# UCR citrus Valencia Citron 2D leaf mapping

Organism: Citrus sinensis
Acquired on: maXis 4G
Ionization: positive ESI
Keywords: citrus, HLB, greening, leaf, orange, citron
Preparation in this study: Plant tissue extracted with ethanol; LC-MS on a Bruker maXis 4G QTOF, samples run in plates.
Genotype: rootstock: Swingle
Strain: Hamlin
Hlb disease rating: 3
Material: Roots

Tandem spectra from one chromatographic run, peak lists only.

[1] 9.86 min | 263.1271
159.046 = 8.33 | 168.046 = 11.58 | 177.044 = 9.05 | 186.057 = 17.13 |
207.070 = 8.69 | 231.106 = 19.42 | 240.110 = 100.00 | 249.118 = 88.43 |
252.119 = 13.76 | 258.117 = 10.86

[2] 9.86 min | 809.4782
189.055 = 14.33 | 203.074 = 7.18 | 255.104 = 17.93 | 269.117 = 11.62 |
403.189 = 48.78 | 404.196 = 14.06 | 405.242 = 68.75 | 406.241 = 15.21 |
427.224 = 100.00 | 428.226 = 19.96

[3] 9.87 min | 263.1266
177.053 = 20.09 | 186.055 = 9.25 | 191.056 = 6.41 | 198.063 = 4.72 |
223.970 = 4.53 | 231.099 = 6.41 | 240.109 = 100.00 | 249.114 = 28.59 |
252.120 = 9.91 | 258.122 = 9.91

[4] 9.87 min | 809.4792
189.056 = 22.18 | 255.101 = 11.98 | 266.155 = 8.20 | 403.189 = 48.58 |
404.198 = 15.98 | 405.242 = 50.59 | 406.246 = 7.28 | 427.225 = 100.00 |
428.230 = 26.25 | 807.413 = 7.42

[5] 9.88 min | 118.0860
94.944 = 9.30 | 95.941 = 11.16 | 118.087 = 100.00

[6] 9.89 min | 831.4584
185.232 = 3.29 | 250.156 = 15.97 | 253.181 = 3.72 | 406.249 = 3.21 |
427.225 = 100.00 | 428.225 = 22.39 | 429.231 = 5.74 | 524.452 = 3.04 |
829.517 = 5.32 | 831.465 = 4.98

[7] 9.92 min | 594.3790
241.125 = 1.99 | 306.678 = 2.02 | 345.707 = 2.42 | 351.211 = 2.12 |
359.203 = 2.69 | 410.755 = 2.93 | 447.218 = 2.29 | 580.375 = 2.42 |
580.883 = 2.05 | 594.380 = 100.00

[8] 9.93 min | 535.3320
181.088 = 5.92 | 196.113 = 20.59 | 197.119 = 3.08 | 235.137 = 3.47 |
250.160 = 23.38 | 251.168 = 4.84 | 252.175 = 100.00 | 253.179 = 17.05 |
447.280 = 4.18 | 535.332 = 5.80

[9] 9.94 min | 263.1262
159.039 = 18.65 | 168.044 = 48.71 | 177.051 = 100.00 | 179.052 = 12.43 |
186.056 = 79.30 | 222.100 = 11.61 | 231.106 = 51.07 | 240.111 = 43.21 |
249.117 = 27.15 | 252.124 = 22.90

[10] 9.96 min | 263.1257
159.038 = 33.11 | 168.046 = 81.98 | 177.051 = 100.00 | 186.055 = 79.15 |
222.098 = 23.16 | 231.105 = 45.61 | 240.110 = 97.07 | 249.115 = 30.25 |
252.121 = 30.25 | 261.123 = 13.76

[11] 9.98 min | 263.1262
159.038 = 13.26 | 168.044 = 53.27 | 177.050 = 98.78 | 178.048 = 13.75 |
186.055 = 100.00 | 222.101 = 14.60 | 231.105 = 56.05 | 240.110 = 41.97 |
249.117 = 26.51 | 252.121 = 11.41

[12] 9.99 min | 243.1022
131.049 = 35.50 | 155.083 = 18.64 | 173.062 = 13.90 | 175.038 = 22.49 |
187.042 = 14.79 | 189.056 = 79.59 | 201.029 = 11.54 | 201.058 = 16.86 |
212.085 = 11.54 | 243.104 = 100.00

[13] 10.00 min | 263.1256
159.037 = 20.31 | 168.046 = 58.30 | 177.049 = 100.00 | 186.054 = 33.52 |
222.078 = 19.52 | 222.102 = 26.12 | 231.106 = 29.03 | 240.108 = 41.70 |
252.114 = 14.51 | 261.128 = 13.99

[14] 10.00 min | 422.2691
189.055 = 26.15 | 203.067 = 20.53 | 243.104 = 37.74 | 255.103 = 100.00 |
256.107 = 36.08 | 269.116 = 65.92 | 281.119 = 22.52 | 283.136 = 25.49 |
376.654 = 50.00 | 405.241 = 52.64

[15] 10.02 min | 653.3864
187.101 = 4.56 | 227.091 = 4.17 | 241.217 = 8.43 | 267.119 = 5.30 |
413.179 = 11.05 | 427.221 = 7.78 | 453.202 = 4.06 | 637.296 = 4.91 |
651.302 = 7.09 | 653.387 = 100.00

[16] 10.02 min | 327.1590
239.068 = 100.00 | 240.078 = 87.15 | 255.064 = 57.16 | 267.106 = 54.28 |
271.104 = 100.00 | 279.909 = 70.01 | 285.111 = 82.86 | 286.177 = 51.44 |
297.100 = 72.88 | 297.186 = 77.17

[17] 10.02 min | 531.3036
181.090 = 14.99 | 196.113 = 27.51 | 235.137 = 20.41 | 250.162 = 100.00 |
252.174 = 73.78 | 372.159 = 14.50 | 375.182 = 14.79 | 387.187 = 35.01 |
443.249 = 37.57 | 444.255 = 14.70

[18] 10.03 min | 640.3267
121.029 = 16.13 | 166.050 = 37.65 | 175.040 = 5.26 | 203.071 = 35.72 |
204.074 = 6.67 | 245.083 = 4.11 | 328.192 = 10.81 | 396.254 = 53.32 |
397.256 = 18.59 | 640.328 = 100.00

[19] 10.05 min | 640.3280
121.030 = 22.29 | 166.050 = 51.22 | 175.042 = 7.00 | 187.041 = 9.56 |
203.072 = 52.54 | 234.116 = 8.11 | 328.193 = 17.08 | 396.256 = 77.39 |
397.257 = 14.77 | 640.326 = 100.00

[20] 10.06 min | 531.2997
181.089 = 10.11 | 220.114 = 10.41 | 234.128 = 11.60 | 235.135 = 19.91 |
250.160 = 100.00 | 251.165 = 15.80 | 252.174 = 35.03 | 443.252 = 10.33 |
445.264 = 20.65 | 531.298 = 21.11

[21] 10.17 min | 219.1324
90.974 = 22.11 | 97.108 = 42.11 | 132.997 = 25.27 | 135.045 = 41.06 |
135.120 = 21.06 | 150.066 = 26.32 | 163.963 = 26.32 | 204.915 = 25.27 |
210.124 = 68.41 | 219.135 = 100.00

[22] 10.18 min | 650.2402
181.093 = 8.00 | 196.113 = 12.67 | 266.157 = 24.76 | 284.169 = 17.91 |
310.109 = 23.72 | 313.144 = 14.00 | 338.103 = 43.53 | 339.110 = 17.14 |
340.112 = 13.90 | 650.237 = 100.00

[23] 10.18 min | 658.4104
181.088 = 11.45 | 196.112 = 38.09 | 266.155 = 7.63 | 306.146 = 50.59 |
307.153 = 10.75 | 375.254 = 37.55 | 376.255 = 9.72 | 403.280 = 10.75 |
419.220 = 14.22 | 658.409 = 100.00

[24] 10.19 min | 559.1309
225.045 = 1.93 | 287.007 = 1.65 | 299.081 = 1.45 | 301.061 = 2.06 |
357.069 = 1.93 | 371.104 = 1.98 | 372.100 = 2.82 | 373.098 = 6.27 |
374.102 = 1.66 | 559.131 = 100.00

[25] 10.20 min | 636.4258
181.090 = 30.81 | 184.113 = 18.48 | 196.113 = 80.27 | 197.118 = 17.54 |
238.161 = 14.70 | 243.101 = 15.80 | 248.146 = 20.23 | 266.153 = 100.00 |
267.161 = 14.22 | 284.167 = 49.44

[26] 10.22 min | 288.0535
207.032 = 10.35 | 225.048 = 21.68 | 226.046 = 13.05 | 251.042 = 15.76 |
265.005 = 8.62 | 266.091 = 8.87 | 280.030 = 19.21 | 281.023 = 22.66 |
282.984 = 8.37 | 288.054 = 100.00

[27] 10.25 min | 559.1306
224.069 = 2.50 | 225.046 = 3.31 | 245.156 = 4.07 | 364.224 = 2.33 |
373.103 = 5.42 | 378.288 = 2.42 | 378.802 = 2.88 | 515.202 = 4.75 |
557.325 = 3.35 | 559.131 = 100.00

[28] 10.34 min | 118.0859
76.934 = 14.23 | 94.940 = 4.86 | 97.009 = 4.53 | 115.942 = 6.47 |
118.087 = 100.00

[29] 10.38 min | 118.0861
96.998 = 5.87 | 118.087 = 100.00

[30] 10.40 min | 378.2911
167.025 = 6.13 | 223.050 = 11.05 | 245.157 = 6.69 | 267.272 = 13.02 |
341.234 = 9.44 | 341.308 = 22.96 | 359.249 = 24.08 | 359.315 = 9.22 |
360.251 = 5.84 | 378.290 = 100.00

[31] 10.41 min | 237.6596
85.099 = 19.91 | 111.098 = 13.56 | 122.995 = 12.71 | 123.120 = 13.13 |
131.002 = 52.54 | 149.012 = 38.55 | 167.023 = 75.00 | 208.130 = 13.56 |
217.144 = 68.21 | 226.152 = 100.00

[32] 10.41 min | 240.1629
83.088 = 11.08 | 95.085 = 33.25 | 130.999 = 35.47 | 149.012 = 51.66 |
167.024 = 69.19 | 172.032 = 9.98 | 189.057 = 9.09 | 208.140 = 8.87 |
217.148 = 48.12 | 226.153 = 100.00

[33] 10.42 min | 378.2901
112.029 = 16.54 | 223.048 = 8.70 | 267.270 = 8.34 | 323.228 = 6.04 |
341.237 = 15.03 | 341.308 = 27.25 | 342.305 = 6.54 | 359.250 = 31.98 |
359.317 = 8.70 | 378.290 = 100.00

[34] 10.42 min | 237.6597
82.979 = 9.30 | 96.088 = 10.85 | 123.120 = 13.56 | 131.004 = 12.40 |
149.012 = 35.67 | 155.975 = 10.08 | 167.023 = 17.44 | 208.137 = 13.56 |
217.149 = 100.00 | 226.152 = 88.77

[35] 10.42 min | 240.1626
109.104 = 9.19 | 131.001 = 50.88 | 149.014 = 83.20 | 167.025 = 56.74 |
189.052 = 17.26 | 208.139 = 12.11 | 217.148 = 74.46 | 226.151 = 100.00 |
226.754 = 8.97 | 229.157 = 10.54

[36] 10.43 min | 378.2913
131.002 = 4.21 | 245.161 = 8.69 | 267.269 = 6.55 | 268.274 = 6.00 |
323.227 = 4.35 | 341.240 = 8.21 | 341.309 = 24.21 | 359.248 = 15.38 |
359.314 = 5.86 | 378.293 = 100.00

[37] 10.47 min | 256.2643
81.069 = 3.84 | 83.079 = 3.28 | 160.054 = 4.68 | 177.172 = 2.90 |
189.061 = 5.06 | 213.059 = 3.84 | 226.148 = 3.18 | 233.903 = 4.03 |
252.951 = 5.43 | 256.262 = 100.00

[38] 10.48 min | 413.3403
135.117 = 4.85 | 199.112 = 7.21 | 286.212 = 5.44 | 311.237 = 7.06 |
357.858 = 5.15 | 363.875 = 5.00 | 395.330 = 11.03 | 406.224 = 5.00 |
411.328 = 10.88 | 413.342 = 100.00

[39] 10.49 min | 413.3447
133.098 = 6.18 | 145.107 = 6.83 | 149.131 = 6.51 | 201.166 = 7.48 |
235.155 = 6.99 | 246.131 = 6.34 | 307.254 = 6.83 | 395.332 = 7.32 |
411.326 = 19.02 | 413.341 = 100.00

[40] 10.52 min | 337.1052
139.110 = 13.15 | 195.000 = 12.67 | 241.095 = 13.15 | 251.267 = 12.67 |
252.154 = 11.74 | 304.228 = 11.74 | 314.815 = 14.09 | 315.180 = 11.74 |
326.690 = 15.97 | 337.108 = 100.00

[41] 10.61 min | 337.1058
211.042 = 9.20 | 229.089 = 13.42 | 273.879 = 9.96 | 295.861 = 12.26 |
308.881 = 12.26 | 311.879 = 10.35 | 321.054 = 9.96 | 330.679 = 10.73 |
331.879 = 12.26 | 337.107 = 100.00

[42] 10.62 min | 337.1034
111.116 = 12.18 | 123.108 = 17.40 | 124.066 = 14.34 | 168.077 = 10.87 |
268.127 = 10.44 | 299.169 = 12.61 | 308.170 = 16.52 | 312.142 = 13.92 |
335.286 = 13.92 | 337.106 = 100.00

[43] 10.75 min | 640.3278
121.028 = 9.90 | 166.050 = 84.38 | 167.054 = 10.00 | 196.113 = 9.64 |
203.071 = 50.44 | 266.154 = 14.79 | 328.193 = 13.99 | 396.255 = 65.97 |
397.259 = 20.94 | 640.328 = 100.00

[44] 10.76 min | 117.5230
76.933 = 100.00 | 92.947 = 89.29 | 94.027 = 74.96 | 94.944 = 64.25 |
107.017 = 89.29

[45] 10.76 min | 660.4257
121.103 = 13.42 | 228.138 = 20.45 | 305.729 = 16.30 | 306.147 = 47.29 |
377.277 = 45.68 | 393.232 = 13.42 | 405.301 = 15.98 | 432.100 = 19.81 |
500.176 = 64.55 | 660.420 = 100.00

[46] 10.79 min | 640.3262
150.054 = 5.76 | 161.130 = 7.67 | 166.050 = 76.42 | 167.052 = 5.80 |
187.037 = 6.51 | 203.071 = 49.78 | 328.193 = 15.25 | 396.256 = 54.30 |
397.256 = 14.71 | 640.328 = 100.00

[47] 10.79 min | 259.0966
85.102 = 7.95 | 161.061 = 10.27 | 201.054 = 8.72 | 205.051 = 7.56 |
217.051 = 30.03 | 227.068 = 9.88 | 229.050 = 34.69 | 230.053 = 7.37 |
252.954 = 9.30 | 259.099 = 100.00

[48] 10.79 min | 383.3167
111.118 = 23.63 | 115.037 = 24.10 | 127.041 = 50.93 | 163.147 = 15.45 |
179.105 = 15.91 | 253.184 = 13.87 | 301.250 = 28.17 | 319.266 = 100.00 |
320.267 = 26.81 | 337.278 = 36.82

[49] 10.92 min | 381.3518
123.116 = 9.73 | 145.100 = 13.35 | 151.147 = 12.89 | 157.099 = 9.95 |
159.118 = 18.10 | 218.126 = 8.37 | 233.042 = 10.63 | 313.139 = 12.22 |
324.087 = 9.28 | 381.355 = 100.00

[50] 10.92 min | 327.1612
239.069 = 46.36 | 251.911 = 13.79 | 259.077 = 13.42 | 261.890 = 34.11 |
282.912 = 17.24 | 285.127 = 21.46 | 297.112 = 16.09 | 306.327 = 14.17 |
325.130 = 13.42 | 327.163 = 100.00

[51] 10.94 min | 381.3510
87.046 = 12.50 | 95.087 = 24.17 | 131.086 = 30.83 | 133.105 = 19.17 |
145.103 = 47.51 | 159.114 = 21.25 | 195.065 = 16.66 | 283.948 = 14.59 |
379.253 = 25.42 | 381.355 = 100.00

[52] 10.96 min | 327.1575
143.997 = 10.28 | 243.881 = 11.71 | 255.061 = 13.71 | 261.893 = 15.15 |
271.101 = 10.28 | 272.098 = 14.58 | 285.116 = 14.00 | 296.144 = 10.28 |
297.115 = 10.28 | 327.160 = 100.00

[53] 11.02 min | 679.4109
121.028 = 64.94 | 161.134 = 21.08 | 181.088 = 17.15 | 196.114 = 60.30 |
197.117 = 15.69 | 237.141 = 12.74 | 330.151 = 24.27 | 482.302 = 22.06 |
677.385 = 12.01 | 679.413 = 100.00

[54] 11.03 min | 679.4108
121.030 = 38.70 | 181.092 = 20.43 | 196.113 = 36.87 | 197.120 = 17.52 |
230.130 = 15.33 | 240.140 = 18.98 | 251.065 = 14.60 | 266.154 = 18.98 |
331.094 = 15.70 | 679.418 = 100.00

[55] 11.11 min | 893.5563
243.114 = 7.10 | 278.248 = 6.67 | 605.356 = 7.74 | 621.345 = 7.10 |
689.429 = 7.74 | 875.554 = 21.51 | 876.576 = 12.04 | 891.462 = 12.48 |
891.537 = 19.57 | 893.565 = 100.00

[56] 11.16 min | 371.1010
87.082 = 9.75 | 149.046 = 12.70 | 158.998 = 24.94 | 177.014 = 14.73 |
285.008 = 36.74 | 286.015 = 15.87 | 355.070 = 100.00 | 356.078 = 12.93 |
357.066 = 16.55 | 371.104 = 14.28

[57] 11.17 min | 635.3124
250.160 = 20.07 | 310.108 = 39.40 | 338.103 = 83.54 | 339.108 = 17.32 |
587.253 = 38.21 | 589.269 = 57.28 | 590.274 = 21.01 | 633.152 = 96.92 |
633.296 = 100.00 | 635.310 = 72.95

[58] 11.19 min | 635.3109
252.175 = 24.44 | 310.108 = 33.52 | 338.103 = 81.25 | 339.107 = 19.87 |
587.252 = 32.45 | 589.269 = 100.00 | 590.275 = 24.24 | 633.149 = 18.63 |
633.298 = 48.14 | 635.311 = 96.83

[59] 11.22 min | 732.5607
262.255 = 17.10 | 280.266 = 20.57 | 298.273 = 7.81 | 299.275 = 8.68 |
534.485 = 9.29 | 552.498 = 45.14 | 553.502 = 24.39 | 570.508 = 100.00 |
571.513 = 38.45 | 572.514 = 16.24

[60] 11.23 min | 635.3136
252.177 = 31.18 | 310.108 = 33.98 | 311.113 = 10.35 | 338.103 = 82.91 |
339.107 = 17.70 | 340.118 = 12.10 | 589.271 = 75.49 | 590.273 = 31.13 |
633.296 = 15.62 | 635.312 = 100.00

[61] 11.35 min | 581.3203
180.083 = 8.36 | 240.891 = 9.36 | 244.107 = 11.37 | 249.947 = 8.36 |
265.081 = 8.36 | 332.101 = 8.36 | 409.261 = 9.03 | 467.766 = 8.70 |
473.860 = 12.37 | 581.319 = 100.00

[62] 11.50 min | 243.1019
119.001 = 16.08 | 158.042 = 8.63 | 159.046 = 10.98 | 176.072 = 8.63 |
177.066 = 9.80 | 189.042 = 10.98 | 191.032 = 8.63 | 210.914 = 9.41 |
213.020 = 9.80 | 243.104 = 100.00

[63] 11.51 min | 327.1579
211.077 = 23.01 | 239.068 = 23.01 | 246.905 = 28.44 | 251.910 = 29.71 |
261.892 = 33.06 | 262.900 = 27.20 | 271.093 = 29.30 | 279.904 = 46.85 |
284.293 = 100.00 | 327.160 = 56.88

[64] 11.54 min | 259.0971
189.056 = 9.86 | 201.056 = 6.85 | 202.024 = 5.48 | 205.048 = 8.50 |
217.051 = 13.70 | 227.074 = 5.75 | 229.050 = 7.40 | 243.065 = 14.93 |
254.907 = 7.12 | 259.099 = 100.00

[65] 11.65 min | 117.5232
116.886 = 17.36 | 116.973 = 100.00 | 117.063 = 17.36 | 117.959 = 11.80 |
117.978 = 9.03

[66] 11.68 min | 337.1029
156.136 = 11.06 | 214.873 = 10.58 | 224.874 = 10.58 | 226.213 = 11.54 |
272.837 = 10.58 | 289.150 = 13.94 | 306.859 = 10.58 | 332.898 = 10.10 |
335.225 = 11.06 | 337.105 = 100.00

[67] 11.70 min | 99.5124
88.019 = 88.87 | 92.951 = 50.00 | 97.010 = 100.00

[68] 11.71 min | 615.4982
109.098 = 13.46 | 134.104 = 7.36 | 135.117 = 7.54 | 137.134 = 9.34 |
335.258 = 19.38 | 337.275 = 24.23 | 338.274 = 16.70 | 597.490 = 13.65 |
598.485 = 12.21 | 615.495 = 100.00

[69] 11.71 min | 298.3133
185.064 = 8.29 | 186.118 = 5.85 | 203.884 = 7.07 | 233.896 = 21.22 |
251.127 = 7.32 | 256.916 = 6.34 | 283.910 = 5.85 | 292.841 = 6.10 |
296.312 = 7.07 | 298.311 = 100.00

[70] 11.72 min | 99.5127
88.007 = 100.00 | 88.023 = 85.25 | 96.982 = 45.90 | 97.009 = 100.00

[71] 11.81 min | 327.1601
233.899 = 12.25 | 261.897 = 53.56 | 262.892 = 10.25 | 271.099 = 8.26 |
279.905 = 29.91 | 282.905 = 8.69 | 285.122 = 7.98 | 297.115 = 8.40 |
325.127 = 9.12 | 327.158 = 100.00

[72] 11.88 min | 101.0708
84.063 = 6.12 | 94.942 = 7.65 | 97.032 = 9.44 | 98.010 = 22.96 |
101.071 = 100.00

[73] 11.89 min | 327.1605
230.889 = 21.33 | 233.894 = 27.95 | 239.072 = 27.95 | 254.090 = 21.33 |
261.898 = 77.73 | 263.886 = 40.28 | 279.904 = 36.96 | 285.107 = 49.76 |
297.114 = 24.17 | 327.158 = 100.00

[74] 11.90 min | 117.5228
94.940 = 66.67 | 98.953 = 100.00

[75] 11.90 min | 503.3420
168.082 = 6.42 | 180.082 = 3.59 | 181.088 = 4.79 | 184.108 = 4.03 |
196.112 = 18.92 | 252.175 = 100.00 | 253.179 = 23.72 | 416.221 = 4.28 |
444.247 = 3.42 | 500.303 = 6.51

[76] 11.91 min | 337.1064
105.070 = 10.03 | 127.149 = 10.38 | 151.097 = 10.72 | 196.058 = 8.65 |
200.982 = 9.00 | 214.136 = 10.72 | 260.862 = 9.00 | 269.915 = 9.00 |
295.169 = 12.11 | 337.105 = 100.00

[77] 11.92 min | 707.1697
223.067 = 4.44 | 225.045 = 5.66 | 287.016 = 2.68 | 298.083 = 4.06 |
299.059 = 4.02 | 355.069 = 2.64 | 356.068 = 2.98 | 357.064 = 5.03 |
373.105 = 4.95 | 707.166 = 100.00

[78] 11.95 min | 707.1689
223.061 = 4.16 | 299.072 = 5.86 | 301.064 = 6.40 | 357.071 = 4.93 |
361.033 = 7.01 | 371.098 = 4.08 | 372.103 = 5.16 | 373.110 = 4.32 |
430.085 = 4.16 | 707.169 = 100.00

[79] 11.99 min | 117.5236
76.936 = 84.40 | 94.946 = 100.00 | 115.963 = 62.50

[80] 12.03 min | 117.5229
93.943 = 100.00 | 94.929 = 100.00

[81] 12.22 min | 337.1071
85.066 = 13.24 | 95.085 = 11.96 | 117.962 = 11.11 | 208.904 = 11.54 |
223.179 = 11.11 | 311.860 = 11.96 | 321.327 = 14.95 | 335.173 = 17.52 |
335.263 = 25.63 | 337.107 = 100.00

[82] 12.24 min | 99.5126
76.932 = 14.84 | 88.005 = 16.77 | 97.010 = 100.00

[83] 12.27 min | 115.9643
74.937 = 26.76 | 115.964 = 100.00

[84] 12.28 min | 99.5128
88.006 = 43.87 | 92.945 = 15.48 | 97.009 = 100.00

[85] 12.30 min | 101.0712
97.533 = 7.57 | 101.072 = 100.00

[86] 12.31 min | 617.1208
223.066 = 12.08 | 224.062 = 13.18 | 225.047 = 14.44 | 227.044 = 10.52 |
299.065 = 17.90 | 300.061 = 22.77 | 301.059 = 14.12 | 355.055 = 14.12 |
597.143 = 16.02 | 617.120 = 100.00

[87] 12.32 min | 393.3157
109.106 = 9.45 | 109.975 = 6.05 | 149.021 = 6.24 | 214.132 = 8.70 |
239.141 = 6.43 | 241.162 = 8.13 | 250.159 = 14.17 | 268.185 = 48.95 |
362.661 = 6.99 | 393.318 = 100.00

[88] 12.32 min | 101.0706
79.020 = 5.69 | 97.029 = 6.26 | 98.007 = 29.22 | 99.004 = 4.55 |
101.071 = 100.00

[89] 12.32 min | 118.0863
76.930 = 10.23 | 94.942 = 8.70 | 98.953 = 5.11 | 115.962 = 7.42 |
118.085 = 100.00

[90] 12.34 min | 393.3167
83.085 = 6.29 | 155.083 = 4.91 | 161.901 = 3.54 | 250.157 = 6.38 |
267.172 = 4.42 | 268.127 = 4.42 | 268.183 = 22.11 | 269.189 = 3.83 |
346.786 = 3.73 | 393.315 = 100.00

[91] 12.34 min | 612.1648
223.065 = 62.16 | 225.045 = 100.00 | 283.032 = 15.64 | 285.006 = 16.54 |
297.083 = 54.00 | 299.066 = 57.81 | 355.068 = 56.01 | 356.075 = 24.00 |
373.087 = 16.72 | 595.120 = 20.54

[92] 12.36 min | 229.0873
158.072 = 4.75 | 159.046 = 7.86 | 163.973 = 6.50 | 173.058 = 5.04 |
175.039 = 37.82 | 187.041 = 4.17 | 213.055 = 5.33 | 214.065 = 12.41 |
215.071 = 3.20 | 229.088 = 100.00

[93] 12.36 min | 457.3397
95.051 = 11.21 | 98.983 = 25.44 | 120.976 = 14.66 | 239.914 = 18.97 |
346.734 = 13.37 | 365.217 = 11.21 | 414.968 = 11.64 | 415.185 = 12.07 |
434.764 = 17.24 | 457.341 = 100.00

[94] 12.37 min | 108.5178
78.898 = 100.00 | 88.007 = 90.92 | 96.003 = 66.65

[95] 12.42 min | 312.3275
142.154 = 8.67 | 184.891 = 7.12 | 231.192 = 4.33 | 246.181 = 7.12 |
259.861 = 4.95 | 294.317 = 6.81 | 295.169 = 6.81 | 310.316 = 3.71 |
312.327 = 100.00

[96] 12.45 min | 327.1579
233.895 = 19.14 | 236.898 = 12.68 | 238.878 = 12.68 | 239.068 = 17.22 |
251.914 = 13.64 | 256.891 = 17.47 | 261.895 = 67.92 | 279.911 = 22.01 |
281.901 = 20.34 | 327.159 = 100.00

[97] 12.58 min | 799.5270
184.075 = 14.14 | 250.162 = 12.29 | 519.289 = 7.58 | 617.529 = 7.58 |
629.497 = 8.61 | 630.471 = 12.50 | 795.561 = 10.25 | 797.528 = 7.79 |
797.583 = 7.17 | 799.534 = 100.00

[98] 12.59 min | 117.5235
76.933 = 75.01 | 102.941 = 71.45 | 105.020 = 100.00 | 112.956 = 71.45 |
115.964 = 92.87

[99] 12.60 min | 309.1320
145.093 = 8.73 | 181.114 = 7.54 | 187.073 = 8.73 | 202.873 = 10.31 |
214.878 = 12.30 | 243.928 = 18.65 | 268.960 = 8.73 | 272.881 = 7.54 |
304.943 = 7.54 | 309.132 = 100.00

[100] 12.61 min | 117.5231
76.935 = 100.00 | 94.941 = 39.99 | 112.952 = 48.00

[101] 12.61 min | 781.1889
223.063 = 7.62 | 252.174 = 8.61 | 299.062 = 10.11 | 300.067 = 8.15 |
356.076 = 7.55 | 357.064 = 8.07 | 373.098 = 12.61 | 374.103 = 8.45 |
447.117 = 11.02 | 781.187 = 100.00

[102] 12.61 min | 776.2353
223.066 = 79.54 | 225.042 = 38.06 | 297.087 = 34.59 | 299.059 = 92.14 |
355.069 = 81.45 | 359.026 = 60.69 | 371.104 = 100.00 | 373.098 = 44.02 |
445.129 = 41.82 | 776.240 = 33.96

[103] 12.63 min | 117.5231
94.942 = 57.13 | 98.012 = 100.00

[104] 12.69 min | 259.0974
90.979 = 16.49 | 164.092 = 11.62 | 173.067 = 9.19 | 205.049 = 26.76 |
217.048 = 19.19 | 227.068 = 8.92 | 229.040 = 14.60 | 243.065 = 38.11 |
243.094 = 15.94 | 259.100 = 100.00

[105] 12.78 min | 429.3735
80.948 = 9.11 | 90.976 = 13.50 | 163.113 = 16.39 | 165.090 = 39.16 |
190.901 = 8.80 | 191.105 = 6.83 | 203.103 = 10.02 | 248.993 = 6.07 |
415.763 = 6.98 | 429.371 = 100.00

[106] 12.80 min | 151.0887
82.946 = 25.63 | 97.052 = 30.76 | 110.057 = 32.05 | 110.074 = 48.73 |
123.092 = 66.67 | 124.081 = 38.48 | 132.105 = 42.32 | 133.079 = 23.08 |
151.088 = 100.00

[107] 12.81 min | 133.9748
101.010 = 49.02 | 109.012 = 10.34 | 110.017 = 100.00 | 111.016 = 16.58 |
113.019 = 35.11 | 115.965 = 60.25 | 116.972 = 13.55 | 121.024 = 9.80 |
122.024 = 34.23 | 133.974 = 60.60

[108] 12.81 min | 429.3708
90.978 = 8.14 | 149.098 = 9.73 | 163.110 = 9.50 | 165.092 = 27.15 |
177.128 = 9.50 | 200.117 = 7.24 | 205.118 = 7.92 | 373.318 = 11.77 |
414.354 = 7.69 | 429.372 = 100.00

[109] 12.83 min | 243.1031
132.053 = 22.11 | 173.063 = 25.26 | 184.084 = 24.21 | 188.051 = 31.59 |
189.053 = 100.00 | 201.979 = 33.69 | 202.060 = 24.21 | 210.906 = 28.42 |
211.074 = 36.86 | 227.105 = 32.63

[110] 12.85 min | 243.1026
117.960 = 14.82 | 135.082 = 16.04 | 157.065 = 14.82 | 176.039 = 14.20 |
189.056 = 49.40 | 201.052 = 28.39 | 202.133 = 14.82 | 210.067 = 16.04 |
217.099 = 18.52 | 243.099 = 100.00

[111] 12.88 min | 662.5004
119.036 = 2.60 | 134.970 = 2.78 | 136.062 = 100.00 | 137.063 = 10.88 |
406.849 = 2.26 | 662.497 = 54.10

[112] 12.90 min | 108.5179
87.008 = 100.00 | 90.001 = 54.55 | 97.011 = 93.22 | 97.932 = 75.03 |
106.016 = 77.29

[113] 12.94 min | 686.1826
223.064 = 87.79 | 225.045 = 48.41 | 285.009 = 27.37 | 297.081 = 24.88 |
299.063 = 62.70 | 355.070 = 92.97 | 356.070 = 24.29 | 371.101 = 54.79 |
372.104 = 33.33 | 686.182 = 100.00

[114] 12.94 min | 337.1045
116.974 = 6.82 | 125.090 = 7.12 | 212.247 = 7.71 | 219.936 = 6.23 |
275.136 = 5.94 | 289.894 = 8.61 | 296.330 = 7.12 | 335.174 = 6.53 |
335.254 = 15.72 | 337.104 = 100.00

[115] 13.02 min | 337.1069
103.072 = 4.97 | 107.053 = 4.39 | 135.971 = 6.14 | 190.906 = 7.89 |
195.197 = 4.97 | 198.124 = 4.39 | 291.151 = 6.43 | 321.268 = 9.36 |
335.256 = 11.40 | 337.104 = 100.00

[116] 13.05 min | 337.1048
111.119 = 7.63 | 138.098 = 7.63 | 207.217 = 7.63 | 218.864 = 9.64 |
236.084 = 8.03 | 254.248 = 10.04 | 260.975 = 14.86 | 298.147 = 10.85 |
322.103 = 10.04 | 337.104 = 100.00

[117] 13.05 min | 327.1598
158.963 = 53.16 | 238.882 = 58.04 | 239.073 = 51.06 | 261.896 = 100.00 |
262.897 = 48.27 | 263.889 = 35.66 | 271.099 = 42.66 | 279.902 = 63.66 |
281.909 = 32.87 | 297.126 = 30.07

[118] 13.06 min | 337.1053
109.075 = 9.52 | 134.064 = 7.62 | 167.924 = 6.98 | 268.881 = 9.20 |
275.128 = 7.30 | 277.144 = 7.30 | 277.986 = 14.28 | 297.328 = 6.98 |
319.247 = 8.57 | 337.105 = 100.00
